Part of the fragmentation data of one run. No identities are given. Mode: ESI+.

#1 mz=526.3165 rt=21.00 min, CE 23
20-100%: 133.086	327.201	441.223 | 5-20%: 385.331	441.189

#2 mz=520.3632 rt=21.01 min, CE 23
20-100%: 79.099	84.986	132.906	138.001	169.888	175.198	482.186

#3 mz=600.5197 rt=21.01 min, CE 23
20-100%: 102.013	141.869	160.011	431.914

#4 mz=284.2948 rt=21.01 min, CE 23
20-100%: 284.295

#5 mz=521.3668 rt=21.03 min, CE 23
20-100%: 107.889	217.747	254.123	280.807	409.661	441.385	453.223

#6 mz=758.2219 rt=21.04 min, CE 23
20-100%: 281.051	299.061	355.070	359.029	415.036	429.089	503.108 | 5-20%: 149.045	167.056	221.085	225.043	239.095	295.104	341.019	758.222 | 0-5%: 260.114	474.199

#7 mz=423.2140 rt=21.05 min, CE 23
20-100%: 423.214 | 0-5%: 89.060	133.086	180.898	198.192	363.789

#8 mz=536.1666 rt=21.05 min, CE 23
20-100%: 143.039	145.179	232.892	281.051	299.062	308.924	405.320	415.037	427.944	503.107

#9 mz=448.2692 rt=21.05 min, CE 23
20-100%: 55.952	86.894	166.841	275.924	357.149	377.126	409.003

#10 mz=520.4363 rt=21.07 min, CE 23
20-100%: 57.044	57.963	58.028	86.996	169.090	194.816	218.128	251.290	464.128

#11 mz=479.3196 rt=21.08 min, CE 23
20-100%: 82.877	90.968	163.028	230.955	239.081	277.731	470.348

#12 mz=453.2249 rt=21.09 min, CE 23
20-100%: 453.224 | 5-20%: 81.070 | 0-5%: 57.070	71.086	104.102	125.971	133.086	155.143	183.174	324.748	327.742	379.451

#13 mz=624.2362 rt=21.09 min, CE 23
20-100%: 66.071	85.990	88.094	189.851	239.096	273.008	345.375	370.175	403.349	407.055

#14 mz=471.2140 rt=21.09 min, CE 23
20-100%: 471.214 | 0-5%: 225.062	341.041

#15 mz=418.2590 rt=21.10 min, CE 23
20-100%: 82.990	89.994	92.064	130.839	252.013	295.113

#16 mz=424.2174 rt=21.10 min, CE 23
20-100%: 424.217 | 0-5%: 62.009	64.928

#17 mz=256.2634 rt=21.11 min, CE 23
20-100%: 256.263 | 0-5%: 256.186

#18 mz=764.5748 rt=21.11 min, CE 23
20-100%: 102.128	663.454 | 5-20%: 260.257	607.390 | 0-5%: 117.861	442.147	569.626

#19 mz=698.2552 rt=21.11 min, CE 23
20-100%: 102.128	221.084	295.103	369.122	397.331	509.460	537.487 | 5-20%: 91.864	239.096	265.997	267.267	350.762	363.192	481.423	498.439

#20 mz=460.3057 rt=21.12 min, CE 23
20-100%: 82.945	134.025	143.899	390.063

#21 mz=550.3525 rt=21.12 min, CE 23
20-100%: 172.998	328.365	375.749	415.894	431.994	444.270	460.539	494.116	518.414

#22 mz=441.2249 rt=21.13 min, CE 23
20-100%: 441.224 | 5-20%: 441.298 | 0-5%: 441.191

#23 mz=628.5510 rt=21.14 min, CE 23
20-100%: 78.919	82.118	85.101	202.089	312.693	370.935	624.725

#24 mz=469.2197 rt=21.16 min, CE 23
20-100%: 469.219 | 0-5%: 55.916	59.047	186.991	231.859	275.722	369.868	394.682	410.037	434.316	445.093	459.156

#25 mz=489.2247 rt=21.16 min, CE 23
20-100%: 489.224 | 0-5%: 76.977	151.092	198.996	234.286	377.188	418.994	421.121	433.251

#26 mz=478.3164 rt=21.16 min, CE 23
20-100%: 61.956	77.089	139.980	325.080

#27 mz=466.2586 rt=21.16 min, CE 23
20-100%: 107.967	117.893	213.915	235.947	342.050	452.339

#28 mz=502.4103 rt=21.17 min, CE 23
20-100%: 83.876	151.097	179.080	203.070	219.108	281.052	299.062	345.283	375.683	415.037	431.849	474.772

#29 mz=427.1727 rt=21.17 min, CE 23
20-100%: 427.173 | 0-5%: 54.056	90.977	180.233	182.936	203.258	275.898

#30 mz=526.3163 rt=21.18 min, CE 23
20-100%: 441.225 | 5-20%: 88.902	100.950	107.967	193.112	302.329	327.201	377.147

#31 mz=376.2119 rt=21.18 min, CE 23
20-100%: 112.987	233.777	363.731	376.214

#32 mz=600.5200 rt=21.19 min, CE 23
20-100%: 68.024	82.884	241.284	246.131	415.252	474.070

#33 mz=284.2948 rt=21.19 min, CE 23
20-100%: 284.295

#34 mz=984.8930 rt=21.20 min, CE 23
20-100%: 102.873	274.838	717.020	843.143

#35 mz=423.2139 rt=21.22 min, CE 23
20-100%: 423.214 | 0-5%: 52.923	89.060	133.086	249.287	254.994	271.927	306.273	363.790	376.661	381.799	405.437

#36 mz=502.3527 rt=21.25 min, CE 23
20-100%: 80.996	161.059	281.053	299.062	313.325	415.038	421.050

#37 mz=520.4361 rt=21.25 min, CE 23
20-100%: 67.004	90.014	119.033	120.080	129.006	150.985	230.999	300.060	411.148	417.010

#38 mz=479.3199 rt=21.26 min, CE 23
20-100%: 72.091	75.954	117.146	162.104	294.740	302.186	340.838	378.208

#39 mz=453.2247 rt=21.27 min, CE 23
20-100%: 453.224 | 5-20%: 81.070 | 0-5%: 95.085	127.112	137.984	141.851	155.143	183.175	210.814	350.262	363.789	399.696

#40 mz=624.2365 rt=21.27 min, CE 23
20-100%: 108.920	179.860	196.867	198.783	207.142	221.084	280.946	295.102	390.133	450.280

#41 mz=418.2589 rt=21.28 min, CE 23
20-100%: 109.980	179.084	190.875

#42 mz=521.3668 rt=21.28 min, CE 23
20-100%: 75.991	126.028	221.857	286.289	485.574

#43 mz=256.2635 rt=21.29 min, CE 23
20-100%: 256.263 | 0-5%: 256.186

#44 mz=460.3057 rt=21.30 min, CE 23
20-100%: 100.943	107.921	168.098	172.176	174.792	265.170	273.747	279.718	322.704	460.305

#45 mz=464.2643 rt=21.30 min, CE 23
20-100%: 73.028	106.855	371.383	375.961

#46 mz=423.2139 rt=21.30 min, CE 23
20-100%: 60.264	71.390	95.983	103.487	118.214	148.536	149.436	150.303	178.274	242.128	355.141

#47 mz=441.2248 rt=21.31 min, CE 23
20-100%: 441.225 | 5-20%: 441.191	441.298

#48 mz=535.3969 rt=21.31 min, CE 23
20-100%: 535.396 | 0-5%: 166.161	206.988	281.052	299.061	397.326	399.178	441.984

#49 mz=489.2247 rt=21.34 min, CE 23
20-100%: 489.224 | 0-5%: 66.896	366.172	377.186	400.985	433.250

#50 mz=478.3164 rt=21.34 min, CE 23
20-100%: 52.994	152.125	213.984	298.973	421.206

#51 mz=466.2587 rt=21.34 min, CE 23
20-100%: 78.038	80.076	116.132	146.004	381.167

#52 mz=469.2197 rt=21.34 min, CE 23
20-100%: 469.219 | 0-5%: 134.981	176.208	199.128	215.274	236.770

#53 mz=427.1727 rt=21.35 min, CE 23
20-100%: 427.173 | 0-5%: 57.070	58.967	68.099	90.977	155.144	183.846	202.066	202.876	421.936

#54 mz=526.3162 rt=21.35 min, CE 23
20-100%: 327.201	441.225 | 5-20%: 65.920	105.960	133.086	371.019	463.055	467.224

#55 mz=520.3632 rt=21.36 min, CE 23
20-100%: 55.232	55.829	56.292	57.491	59.494	74.719	98.226	105.040	119.191	313.085	475.394

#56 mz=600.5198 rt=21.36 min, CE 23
20-100%: 80.089	103.981	133.086	162.993	181.914	258.240	386.171	415.254	430.231	497.651	511.916

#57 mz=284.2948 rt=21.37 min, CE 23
20-100%: 284.294

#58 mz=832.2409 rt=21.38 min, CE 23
20-100%: 299.062	355.070 | 5-20%: 97.885	107.912	117.110	167.919	212.076	221.085	239.095	245.283	281.053	359.029	415.039	429.090	467.758	757.487 | 0-5%: 113.892

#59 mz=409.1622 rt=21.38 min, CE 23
20-100%: 409.162 | 5-20%: 318.791	336.802 | 0-5%: 89.881	102.911	108.133	136.819	244.800	304.261	318.772	357.056	363.789	378.883

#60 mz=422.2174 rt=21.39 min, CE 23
20-100%: 78.977	131.890	177.946	190.164	209.117	266.052	348.954	363.789	381.799	386.018

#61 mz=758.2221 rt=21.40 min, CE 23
20-100%: 239.095	281.051	299.062	355.070	359.029	415.037	429.089	503.107 | 5-20%: 149.045	167.056	221.084	225.042	295.104	341.019	369.122	758.226 | 0-5%: 324.008	548.758

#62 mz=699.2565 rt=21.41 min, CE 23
20-100%: 102.128	509.455	537.488 | 5-20%: 167.056	206.260	295.104	370.124	395.362	397.333	453.399	544.404	643.586

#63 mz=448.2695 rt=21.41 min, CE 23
20-100%: 84.880	86.027	119.867	145.129	235.844	255.846	337.132	346.800	401.367

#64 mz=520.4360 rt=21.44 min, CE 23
20-100%: 67.095	105.956	130.869	140.953	183.101	218.836	229.781	337.757	359.823	442.745

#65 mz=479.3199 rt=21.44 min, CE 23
20-100%: 52.046	271.861	407.787	408.661

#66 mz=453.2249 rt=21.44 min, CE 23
20-100%: 453.224 | 5-20%: 155.143 | 0-5%: 81.070	89.060	121.970	127.112	173.222	355.810

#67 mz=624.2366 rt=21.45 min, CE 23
20-100%: 215.106	239.096	362.840	520.385

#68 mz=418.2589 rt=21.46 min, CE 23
20-100%: 68.046	85.061	96.086	272.122	300.806	327.934	337.241	382.000	416.740

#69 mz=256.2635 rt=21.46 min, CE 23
20-100%: 256.263 | 0-5%: 256.186

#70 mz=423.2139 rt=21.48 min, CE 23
20-100%: 423.214 | 0-5%: 85.036	89.060	90.947	113.090	133.086	154.176	265.308	289.838	363.790	371.289	381.800

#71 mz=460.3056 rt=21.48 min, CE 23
20-100%: 82.945	134.823	166.025	323.689	460.306

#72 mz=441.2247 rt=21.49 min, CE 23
20-100%: 441.225 | 5-20%: 441.297 | 0-5%: 441.191

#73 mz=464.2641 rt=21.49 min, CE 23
20-100%: 112.077	210.973	267.220	289.084

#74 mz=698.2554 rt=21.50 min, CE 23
20-100%: 102.128	190.835	239.095	295.103	299.061	369.123	509.456 | 5-20%: 167.958	441.284	648.123	688.019

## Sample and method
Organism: Homo sapiens
Mass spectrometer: Thermo Orbitrap Exploris 240
Study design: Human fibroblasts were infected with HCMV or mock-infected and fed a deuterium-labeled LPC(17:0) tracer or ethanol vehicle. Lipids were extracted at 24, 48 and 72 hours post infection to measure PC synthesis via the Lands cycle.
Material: cultured fibroblast cells
Time: 72 hours post infection
Strain: HFF-hTERT fibroblasts
Treatment: mock infection
Sample: infection status: Uninfected
Data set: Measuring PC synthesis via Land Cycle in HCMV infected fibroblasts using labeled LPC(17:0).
